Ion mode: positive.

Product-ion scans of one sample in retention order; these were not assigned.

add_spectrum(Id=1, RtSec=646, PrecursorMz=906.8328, ms2={778.6283: 18, 771.8459: 19, 767.2691: 17, 725.8376: 20, 682.7866: 20, 651.9157: 17, 635.8771: 28, 634.8657: 29, 614.8161: 17, 566.8889: 36, 519.8787: 17, 498.9657: 17, 498.9066: 78, 451.2545: 19, 431.9199: 20, 430.9198: 100, 363.9266: 18, 362.9324: 44, 226.9540: 62, 216.9243: 21, 174.9448: 17, 158.9665: 18})

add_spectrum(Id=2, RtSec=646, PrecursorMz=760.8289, ms2={757.6413: 26, 757.5153: 27, 606.7988: 29, 569.3096: 31, 459.1352: 26, 439.1944: 26, 421.9295: 30, 420.8859: 40, 407.2166: 34, 362.9287: 73, 354.8891: 28, 353.9089: 34, 352.9079: 42, 336.9305: 30, 311.0208: 27, 297.1846: 30, 265.9663: 31, 227.9534: 35, 226.9549: 100, 216.9245: 29, 200.9573: 55, 150.1282: 32})

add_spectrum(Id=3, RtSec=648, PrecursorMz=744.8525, ms2={718.8680: 20, 677.5547: 22, 673.9230: 25, 614.8013: 20, 610.9080: 24, 608.8738: 31, 540.9031: 59, 537.9141: 23, 474.9418: 21, 472.9074: 100, 469.9357: 45, 452.5152: 21, 404.9202: 24, 349.2741: 20, 336.9655: 20, 336.9328: 73, 270.9815: 33, 243.9423: 25, 226.9551: 60, 200.9557: 26, 170.9639: 27, 135.0037: 22})

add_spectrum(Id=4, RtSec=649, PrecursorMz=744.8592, ms2={677.9329: 30, 608.8915: 39, 544.8772: 27, 540.8903: 66, 484.9422: 27, 474.9401: 28, 472.9120: 100, 469.9400: 76, 405.9285: 27, 404.9272: 37, 401.9338: 31, 382.3084: 28, 362.9279: 41, 353.0670: 29, 337.9380: 27, 336.9298: 56, 333.9469: 29, 265.9651: 30, 244.9318: 35, 226.9526: 51, 197.9762: 31, 184.0740: 27})

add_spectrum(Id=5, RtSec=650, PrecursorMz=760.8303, ms2={757.4427: 20, 534.2846: 24, 494.5779: 48, 466.8604: 29, 464.2838: 20, 435.3740: 20, 430.9172: 21, 421.9090: 21, 420.8918: 27, 404.9128: 21, 373.9532: 23, 362.9342: 22, 352.8976: 60, 283.9952: 25, 265.9641: 27, 226.9544: 100, 216.9262: 21, 200.9599: 22, 184.0740: 26, 174.9531: 20, 158.9658: 33, 129.9893: 23})

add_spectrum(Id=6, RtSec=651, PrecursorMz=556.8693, ms2={555.2938: 40, 476.8856: 36, 465.8890: 40, 456.8650: 36, 398.8822: 36, 355.0705: 36, 350.1823: 46, 308.8999: 46, 286.9171: 50, 240.9303: 37, 226.9556: 77, 219.0311: 36, 216.9243: 100, 211.1045: 36, 200.9596: 51, 174.9343: 43, 158.9664: 47, 153.0539: 40, 150.1282: 38, 144.0748: 44, 135.0048: 47, 131.0899: 42})

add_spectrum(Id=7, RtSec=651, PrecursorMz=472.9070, ms2={471.3385: 23, 470.7342: 16, 441.2614: 20, 435.3491: 25, 435.2452: 16, 430.2771: 17, 415.8807: 15, 336.9373: 19, 270.9818: 25, 267.9749: 14, 265.9588: 17, 228.9581: 14, 227.9600: 14, 226.9520: 14, 200.9555: 100, 172.1134: 16, 158.9659: 26, 140.9577: 18, 135.0060: 29, 133.9836: 12, 132.9948: 12, 129.9888: 16})

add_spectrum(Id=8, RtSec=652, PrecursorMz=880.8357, ms2={751.5239: 26, 744.5947: 25, 608.8906: 25, 542.9267: 57, 538.0080: 33, 474.9388: 37, 469.9216: 35, 430.9226: 40, 404.9133: 83, 401.9405: 28, 362.9335: 63, 347.1944: 28, 336.9276: 43, 294.9401: 41, 270.9797: 26, 268.9345: 27, 265.9606: 38, 226.9554: 100, 200.9584: 55, 192.0208: 25, 158.9641: 29, 135.0043: 30})

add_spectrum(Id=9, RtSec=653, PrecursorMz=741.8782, ms2={739.5474: 17, 699.5132: 18, 683.5720: 24, 655.7782: 19, 514.8947: 20, 495.8631: 19, 494.5630: 18, 401.9523: 48, 381.2984: 35, 362.9250: 48, 356.8691: 25, 336.9301: 89, 333.9619: 19, 270.9740: 17, 266.9643: 23, 265.9640: 46, 230.9287: 23, 226.9541: 100, 200.9550: 32, 158.9666: 31, 149.0985: 24, 135.0060: 17})

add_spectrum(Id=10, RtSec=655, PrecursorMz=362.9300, ms2={361.2511: 19, 346.1939: 17, 323.1187: 23, 297.1400: 17, 275.1143: 28, 242.0746: 21, 242.0499: 15, 232.0612: 19, 231.0890: 9, 226.9520: 53, 159.1129: 8, 158.9654: 100, 135.0800: 32, 90.9780: 43})

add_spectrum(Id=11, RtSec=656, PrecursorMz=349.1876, ms2={349.1877: 100, 347.2278: 28, 347.1462: 27, 333.1441: 44, 307.1302: 24, 291.1295: 24, 268.1281: 40, 251.1471: 50, 173.0756: 28, 64.9488: 5})

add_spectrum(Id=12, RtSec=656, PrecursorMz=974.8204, ms2={901.7828: 21, 835.5773: 18, 828.7397: 19, 817.7590: 19, 816.7407: 17, 703.8677: 17, 647.5682: 19, 634.9390: 19, 634.8833: 45, 631.4434: 21, 606.9410: 27, 567.8765: 21, 566.8851: 55, 498.9024: 77, 446.8979: 17, 430.9163: 100, 362.9364: 53, 355.0930: 16, 351.1214: 16, 333.2059: 21, 310.9120: 21, 226.9530: 53})

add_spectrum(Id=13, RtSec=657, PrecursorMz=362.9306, ms2={361.2738: 16, 361.2360: 19, 361.1641: 8, 248.0438: 13, 242.0561: 12, 240.0521: 9, 232.0642: 11, 230.0616: 19, 229.0092: 19, 226.9574: 38, 160.9205: 9, 159.8971: 7, 158.9648: 100, 90.9781: 31})

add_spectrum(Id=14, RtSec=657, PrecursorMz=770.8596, ms2={707.0710: 7, 702.8596: 7, 699.4746: 7, 647.5581: 14, 585.5114: 7, 521.1273: 7, 498.8960: 10, 497.2201: 9, 431.9148: 10, 430.9197: 48, 427.2482: 7, 364.9287: 8, 363.9296: 16, 362.9321: 79, 295.0135: 7, 294.9450: 23, 230.2487: 7, 228.9581: 11, 226.9536: 100, 186.1373: 8, 158.9640: 19, 135.0037: 8})

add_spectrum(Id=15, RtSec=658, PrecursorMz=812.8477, ms2={786.7963: 20, 733.7731: 19, 708.7866: 16, 608.8724: 21, 563.1533: 18, 540.8743: 18, 473.9083: 17, 469.9185: 20, 430.9184: 22, 422.2280: 21, 363.9266: 17, 333.9461: 16, 294.0332: 20, 271.9676: 17, 265.9653: 18, 226.9518: 100, 216.9223: 19, 200.9556: 25, 158.9633: 23, 151.1590: 16, 151.1370: 15, 150.1296: 84})

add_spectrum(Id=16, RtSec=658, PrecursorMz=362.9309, ms2={361.2436: 5, 361.1964: 12, 360.3968: 8, 360.2570: 9, 320.1492: 7, 305.2497: 7, 294.9377: 14, 281.6991: 6, 242.0604: 7, 228.9550: 7, 227.9804: 4, 226.9532: 60, 223.1265: 8, 207.0613: 7, 192.0732: 9, 175.8805: 7, 161.9471: 6, 159.9752: 6, 159.1782: 9, 158.9657: 100, 150.1282: 8, 90.9777: 14})

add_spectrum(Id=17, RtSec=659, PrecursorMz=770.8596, ms2={768.1955: 8, 614.5990: 8, 608.8253: 8, 572.3195: 8, 549.2885: 8, 431.3222: 10, 430.9169: 25, 409.2231: 8, 381.2950: 15, 363.9456: 8, 362.9320: 59, 345.8718: 8, 307.7758: 8, 294.9391: 9, 279.1263: 8, 270.9904: 8, 266.9887: 9, 226.9540: 100, 216.9273: 8, 203.0317: 8, 158.9644: 15, 129.9848: 9})

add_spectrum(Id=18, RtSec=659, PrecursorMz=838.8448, ms2={769.6303: 11, 703.6196: 10, 677.8655: 10, 634.9189: 10, 500.8345: 13, 498.9056: 37, 491.2869: 13, 449.3119: 11, 430.9185: 78, 362.9269: 96, 353.9314: 10, 296.9857: 13, 294.9402: 33, 270.9838: 12, 242.9238: 11, 226.9544: 100, 226.8579: 11, 198.9968: 12, 159.9696: 12, 158.9975: 10, 153.0711: 13, 136.1229: 14})

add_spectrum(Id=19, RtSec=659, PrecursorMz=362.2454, ms2={362.2457: 100, 359.3623: 8, 345.2355: 10, 344.2489: 9, 342.4014: 14, 332.2330: 10, 240.0600: 13, 232.0551: 10, 226.9549: 25, 180.9846: 13, 158.9645: 41, 90.9773: 16})

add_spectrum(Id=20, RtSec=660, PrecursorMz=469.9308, ms2={425.4566: 19, 412.8504: 29, 381.2079: 18, 370.8960: 17, 363.2283: 23, 352.8801: 28, 338.9521: 20, 323.1474: 18, 292.1525: 23, 276.9394: 22, 270.9871: 31, 265.9751: 32, 243.1286: 32, 226.9675: 16, 221.0888: 16, 200.9528: 29, 198.9968: 17, 198.9491: 21, 197.9873: 29, 176.9723: 22, 158.9640: 42, 129.9896: 100})

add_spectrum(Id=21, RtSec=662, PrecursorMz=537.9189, ms2={536.3588: 30, 536.2617: 38, 535.5688: 27, 362.8643: 29, 335.1086: 27, 311.9341: 27, 282.2798: 27, 265.9602: 49, 265.2777: 27, 264.2706: 28, 257.2666: 32, 254.2982: 29, 253.2773: 29, 226.9568: 43, 200.9535: 100, 197.9762: 60, 158.9643: 65, 150.1282: 27, 135.0037: 30, 129.9882: 55, 128.9499: 29, 111.0882: 33})

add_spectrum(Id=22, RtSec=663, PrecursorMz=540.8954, ms2={538.6093: 28, 538.2943: 17, 525.3610: 20, 523.3877: 19, 499.4059: 24, 484.2762: 20, 362.0270: 21, 336.9326: 21, 334.2275: 16, 295.1570: 18, 268.9467: 17, 267.0732: 20, 254.3173: 24, 236.2730: 18, 226.9530: 20, 216.9302: 16, 200.9546: 100, 179.0727: 19, 158.9661: 19, 135.0024: 48, 132.9926: 16, 130.9919: 20})

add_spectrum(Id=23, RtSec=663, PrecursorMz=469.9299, ms2={468.3020: 27, 467.2733: 38, 467.2431: 35, 434.7555: 35, 424.4663: 36, 421.8395: 26, 360.1701: 29, 341.2130: 32, 258.0537: 38, 257.1689: 30, 237.1058: 26, 200.9568: 100, 197.9790: 28, 190.0238: 26, 180.1128: 32, 158.9899: 26, 158.9639: 64, 150.0892: 33, 135.0037: 26, 132.9880: 32, 129.9905: 71, 90.9788: 31})

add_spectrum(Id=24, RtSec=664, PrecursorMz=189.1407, ms2={175.0949: 6, 174.1429: 20, 174.1199: 16, 173.1090: 28, 172.1030: 28, 160.1161: 11, 160.0965: 15, 159.0928: 13, 157.0810: 10, 149.9283: 9, 149.1617: 13, 149.1217: 39, 148.1113: 17, 147.1052: 14, 147.0883: 8, 135.9628: 4, 135.1019: 16, 134.1587: 6, 134.0978: 100, 91.0523: 14})

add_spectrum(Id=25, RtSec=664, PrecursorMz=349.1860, ms2={349.1902: 100, 333.1805: 24, 245.0969: 18, 217.0533: 19, 124.0880: 15})

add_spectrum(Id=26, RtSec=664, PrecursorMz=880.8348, ms2={878.7687: 35, 801.2873: 39, 789.2489: 46, 756.9293: 37, 744.8010: 46, 742.8362: 46, 741.9012: 39, 678.8919: 57, 676.8862: 55, 608.8889: 45, 605.9117: 57, 599.3359: 42, 498.8888: 38, 481.2066: 37, 472.9089: 77, 430.9135: 73, 297.1263: 44, 270.9904: 35, 265.9523: 37, 226.9506: 100, 158.9681: 65, 122.9246: 43})

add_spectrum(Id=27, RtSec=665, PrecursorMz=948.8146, ms2={793.3973: 40, 754.2652: 33, 741.2424: 47, 722.2603: 46, 702.8839: 44, 674.8739: 40, 592.8056: 47, 567.8907: 35, 541.9065: 55, 540.8907: 85, 537.9238: 47, 472.9191: 44, 471.9180: 36, 469.9242: 100, 404.9227: 57, 362.9282: 38, 336.9277: 33, 265.9681: 34, 243.9516: 33, 227.9624: 33, 226.9539: 72, 158.9617: 37})

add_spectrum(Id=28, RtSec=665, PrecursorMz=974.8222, ms2={828.2128: 19, 827.7203: 26, 816.2004: 23, 760.8218: 19, 740.2782: 24, 724.8245: 19, 702.8761: 51, 678.8141: 20, 664.8093: 19, 634.8882: 27, 566.8942: 55, 502.8765: 26, 498.9030: 65, 432.9232: 20, 431.9232: 23, 430.9160: 100, 362.9306: 89, 333.9474: 26, 226.9556: 67, 158.9654: 30, 150.1258: 20, 136.0069: 20})

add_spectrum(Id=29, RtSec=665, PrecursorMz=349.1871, ms2={349.1898: 100, 336.1258: 21, 291.2347: 26, 135.9929: 37})

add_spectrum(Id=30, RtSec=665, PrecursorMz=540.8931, ms2={538.3173: 12, 537.5880: 25, 474.4202: 15, 446.9106: 21, 328.1646: 19, 316.0212: 18, 313.1690: 22, 311.0033: 19, 287.9159: 14, 272.0595: 13, 270.9838: 25, 268.9630: 22, 254.2824: 19, 230.9287: 24, 226.9556: 26, 201.9584: 26, 200.9541: 100, 158.9658: 44, 150.1209: 23, 135.0052: 42, 130.9919: 21, 129.9893: 42})
